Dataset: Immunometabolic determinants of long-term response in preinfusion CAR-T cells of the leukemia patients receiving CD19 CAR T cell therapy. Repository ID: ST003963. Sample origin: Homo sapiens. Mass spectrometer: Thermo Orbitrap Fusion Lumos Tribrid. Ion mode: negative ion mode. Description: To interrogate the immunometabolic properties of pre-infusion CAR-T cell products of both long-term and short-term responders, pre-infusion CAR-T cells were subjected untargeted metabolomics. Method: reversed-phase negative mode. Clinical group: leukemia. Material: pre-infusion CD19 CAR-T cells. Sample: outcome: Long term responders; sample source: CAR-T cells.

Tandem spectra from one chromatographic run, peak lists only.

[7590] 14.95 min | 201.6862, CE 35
- tall (>30%): 78.741 99.217 124.621 126.231 142.034 178.293 179.008 184.243

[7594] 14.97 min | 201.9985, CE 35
- tall (>30%): 64.940 114.099 188.218 195.073

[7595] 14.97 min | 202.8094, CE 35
- tall (>30%): 86.884 92.079 99.017 162.873

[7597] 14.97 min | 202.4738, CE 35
- tall (>30%): 53.140 56.858 61.072 63.845 68.491 88.125 178.292
- medium (10-30%): 57.556 59.546 67.792 95.276 115.865

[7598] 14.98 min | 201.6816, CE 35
- tall (>30%): 78.996 128.996 154.828 159.128 169.883

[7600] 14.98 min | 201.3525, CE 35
- tall (>30%): 53.034 53.996 112.036 138.938

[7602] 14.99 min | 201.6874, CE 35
- tall (>30%): 61.003 121.973 166.143 166.814

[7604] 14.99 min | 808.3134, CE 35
- tall (>30%): 138.955 140.848 171.825 181.872 219.074 239.844 257.317 267.764 270.332 283.745 323.127 648.036

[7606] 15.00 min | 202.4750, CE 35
- tall (>30%): 54.994 63.215 68.364 72.257 75.065 75.752 79.871 84.529 84.586 89.715 141.302 178.290
- medium (10-30%): 61.510

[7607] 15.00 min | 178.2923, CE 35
- tall (>30%): 56.885 58.467 62.377 81.792 94.024 178.294
- medium (10-30%): 56.242 62.269 78.988 106.937 163.631
